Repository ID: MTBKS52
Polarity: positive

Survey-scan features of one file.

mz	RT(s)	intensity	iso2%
447.253	880	5.0e1	-
465.268	880	5.0e1	-
141.980	880	4.4e1	-
141.982	888	6.2e1	-
140.995	890	4.9e1	-
465.259	890	4.5e1	-
223.992	899	6.3e1	-
243.887	900	9.8e1	-
141.982	900	8.2e1	-
284.914	904	5.7e1	-
184.987	905	1.2e2	-
143.962	905	1.1e2	-
245.881	905	4.9e1	-
141.982	907	8.9e1	-
111.016	908	8.0e2	-
110.019	908	4.4e1	-
111.521	908	1.5e2	-
223.990	908	6.4e1	-
115.967	908	6.2e1	-
186.980	908	6.1e1	-
112.518	909	9.5e1	-
100.013	910	6.6e1	-
100.509	910	2.4e2	-
139.989	910	1.9e2	-
112.015	912	4.3e2	-
113.016	912	1.0e2	-
186.983	912	5.6e1	-
140.996	912	7.3e1	-
145.959	913	5.8e1	-
141.986	915	8.2e1	-
243.886	916	1.0e2	-
165.992	916	4.5e1	-
593.273	918	5.7e1	-
182.965	921	8.6e1	-
186.979	922	5.3e1	-
245.881	922	4.9e1	-
145.958	922	4.7e1	-
284.918	922	4.5e1	-
186.982	926	4.8e1	-
592.577	930	4.7e1	-
144.987	930	6.4e1	-
184.986	931	1.0e2	-
144.984	931	6.2e1	-
141.986	932	7.1e1	-
223.994	936	4.6e1	-
564.546	936	4.5e1	-
339.346	937	5.2e1	-
384.348	937	5.8e1	-
186.982	937	4.9e1	-
538.535	938	4.5e1	-
141.984	940	6.2e1	-
406.332	941	1.1e2	-
143.963	941	7.9e1	-
338.343	941	2.0e2	-
763.452	943	5.7e1	-
140.995	943	5.4e1	-
552.553	943	4.8e1	-
578.568	944	5.5e1	-
566.569	944	5.3e1	-
223.989	944	5.0e1	-
592.575	944	4.5e1	-
182.964	946	6.3e1	-
141.991	946	4.4e1	-
566.564	946	5.4e1	-
622.621	946	4.5e1	-
594.599	947	4.6e1	-
580.573	950	4.7e1	-
550.536	951	5.2e1	-
538.535	951	4.6e1	-
606.595	952	4.6e1	-
592.581	952	5.2e1	-
608.609	955	4.4e1	-
284.298	957	1.5e2	-
590.560	957	5.1e1	-
578.562	958	5.8e1	-
552.545	959	4.5e1	-
550.529	959	4.7e1	-
182.964	960	5.2e1	-
580.579	960	4.9e1	-
311.315	961	2.3e2	-
310.307	961	7.9e2	-
143.962	962	5.0e1	-
564.550	963	4.9e1	-
184.988	966	5.2e1	-
566.562	969	4.4e1	-
184.985	970	4.6e1	-
144.984	970	7.9e1	-
336.328	971	2.8e2	-
139.990	971	5.5e1	-
578.565	972	4.5e1	-
594.590	972	4.5e1	-
144.982	976	8.6e1	-
338.340	976	6.2e1	-
144.985	977	7.7e1	-
578.565	980	4.4e1	-
146.981	981	4.6e1	-
606.591	981	4.6e1	-
146.985	984	4.5e1	-
592.575	985	5.0e1	-
610.186	988	9.7e1	-
612.181	989	5.3e1	-
611.183	989	6.7e1	-
101.071	990	1.5e2	-
624.204	991	4.7e1	-
608.604	991	4.6e1	-
413.265	1000	8.1e2	-
391.284	1000	5.4e2	-
803.533	1000	1.6e2	-
149.024	1000	1.4e2	-
167.036	1000	4.7e1	-
279.159	1000	5.6e1	-
783.574	1001	4.5e1	-
393.299	1002	2.8e2	-
371.318	1002	5.9e1	-
273.167	1002	4.5e1	-
536.163	1009	2.3e2	40
541.127	1011	5.6e1	-
102.129	1012	4.6e1	-
338.310	1019	2.6e3	-
340.777	1019	9.1e1	-
193.162	1019	4.9e1	-
675.674	1020	9.3e2	15
676.674	1020	5.0e2	6
338.875	1020	4.9e2	-
340.360	1020	4.8e2	-
321.316	1020	3.2e2	-
406.328	1020	1.6e2	-
338.780	1020	1.1e2	-
339.654	1020	9.2e1	-
284.186	1020	6.6e1	-
303.305	1020	4.6e1	-
228.196	1020	2.6e2	-
266.173	1020	2.0e2	-
339.513	1020	7.7e1	-
360.324	1020	6.1e1	-
338.063	1020	4.7e1	-
374.303	1020	4.5e1	-
250.178	1021	3.9e2	-
312.326	1021	1.8e2	-
413.264	1022	5.4e1	-
413.273	1024	5.1e1	-
590.563	1025	5.4e1	-
604.574	1027	4.6e1	-
750.521	1029	2.0e2	17
685.430	1029	1.8e2	-
764.533	1029	1.7e2	-
763.514	1029	1.3e2	-
663.453	1029	1.2e2	-
708.516	1029	1.2e2	-
694.497	1029	1.0e2	-
596.592	1029	4.9e1	-
582.594	1031	4.6e1	-
566.560	1032	4.8e1	-
594.588	1033	5.9e1	-
552.544	1034	4.5e1	-
610.621	1034	4.5e1	-
102.129	1035	4.8e1	-
578.558	1035	4.7e1	-
636.642	1035	4.5e1	-
399.313	1036	4.7e1	-
443.335	1036	5.3e1	-
608.611	1038	5.9e1	-
338.345	1038	1.3e2	-
102.130	1039	5.1e1	-
592.574	1039	4.6e1	-
592.568	1041	5.1e1	-
594.595	1042	5.8e1	-
634.629	1042	4.6e1	-
552.544	1042	4.8e1	-
606.590	1045	5.4e1	-
594.583	1045	4.9e1	-
632.609	1046	4.4e1	-
604.580	1047	4.4e1	-
636.629	1047	5.2e1	-
608.614	1047	4.9e1	-
580.579	1048	5.2e1	-
622.625	1049	4.5e1	-
566.564	1049	5.5e1	-
622.614	1050	5.0e1	-
552.550	1050	4.7e1	-
608.606	1050	4.7e1	-
564.541	1051	4.6e1	-
273.166	1053	4.6e1	-
578.553	1053	4.8e1	-
171.185	1055	1.7e2	-
100.112	1055	8.9e1	-
102.128	1055	7.1e1	-
182.190	1055	4.4e1	-
781.203	1056	5.0e1	-
265.964	1057	6.5e1	-
105.957	1057	5.9e1	-
430.914	1057	8.7e1	-
566.550	1058	4.8e1	-
634.617	1058	5.1e1	-
226.953	1059	1.4e2	-
498.898	1059	4.5e1	-
362.925	1060	5.2e1	-
648.630	1060	5.0e1	-
622.626	1061	5.2e1	-
620.603	1061	4.9e1	-
265.965	1063	5.5e1	-
592.572	1063	5.5e1	-
564.542	1063	4.6e1	-
578.557	1063	4.6e1	-
636.642	1063	4.5e1	-
580.568	1064	5.3e1	-
608.607	1064	5.2e1	-
634.627	1064	5.0e1	-
590.555	1064	4.4e1	-
554.563	1065	4.8e1	-
580.579	1065	4.4e1	-
594.588	1066	5.7e1	-
144.981	1068	4.4e2	-
146.980	1068	2.5e2	-
103.957	1068	1.5e2	-
490.814	1069	7.5e2	-
139.985	1069	6.7e2	-
453.781	1069	5.8e2	-
449.789	1069	4.2e2	-
494.808	1069	4.0e2	-
142.990	1069	3.2e2	-
486.817	1069	1.5e2	-
184.982	1069	4.3e2	-
143.960	1069	3.4e2	-
140.995	1069	2.5e2	-
151.952	1069	2.3e2	-
190.982	1069	1.1e2	-
102.508	1069	9.1e1	-
152.955	1069	4.9e1	-
182.968	1070	2.7e2	-
284.911	1070	7.1e1	-
272.886	1070	5.7e1	-
111.017	1070	6.7e2	-
299.888	1070	1.4e2	-
165.986	1070	6.9e1	-
370.835	1070	6.4e1	-
358.814	1070	6.4e1	-
274.860	1071	9.4e1	-
242.886	1071	1.1e2	-
154.966	1072	4.7e1	-
213.891	1072	9.8e1	-
259.891	1072	5.5e1	-
165.983	1072	5.1e1	-
241.883	1073	5.2e2	-
239.890	1073	8.8e1	-
213.888	1073	8.7e1	-
341.811	1073	5.8e1	-
313.816	1073	5.3e1	-
396.741	1073	4.6e1	-
131.930	1073	9.6e1	-
172.958	1073	9.5e1	-
174.953	1073	5.3e1	-
156.964	1074	5.0e1	-
171.993	1075	6.1e1	-
169.979	1075	5.8e1	-
275.889	1075	5.4e1	-
110.018	1076	2.2e2	-
112.959	1076	6.8e1	-
156.970	1076	6.0e1	-
158.960	1076	4.9e2	-
154.990	1077	1.7e2	-
128.952	1077	1.7e2	-
453.789	1077	6.3e1	-
171.997	1077	5.7e1	-
182.983	1078	2.3e2	-
111.978	1078	1.2e2	-
139.964	1078	8.2e1	-
130.967	1079	2.5e2	-
147.970	1079	7.0e1	-
159.968	1079	9.8e1	-
258.887	1080	1.9e2	-
142.964	1080	8.5e1	-
259.886	1080	5.2e1	-
304.892	1080	5.0e1	-
112.960	1080	4.9e1	-
246.862	1080	1.3e2	-
408.789	1080	9.6e1	-
113.961	1081	6.2e2	-
363.794	1081	8.3e1	-
363.788	1082	6.6e1	-
114.968	1083	7.3e1	-
287.891	1084	1.6e2	8
142.962	1084	8.4e1	-
263.870	1084	5.4e1	-
303.890	1084	5.1e1	-
115.968	1084	4.4e1	-
287.889	1085	1.4e2	-
363.789	1086	8.1e1	-
141.956	1087	6.8e2	-
246.865	1087	2.0e2	-
259.890	1089	4.7e1	-
143.958	1092	5.0e1	-
186.959	1097	7.0e1	-
182.979	1109	4.7e1	-
186.955	1114	4.9e1	-
258.893	1122	4.4e1	-
145.932	1125	5.3e1	-
118.943	1145	5.1e1	-
145.937	1150	4.5e1	-
145.935	1161	5.4e1	-
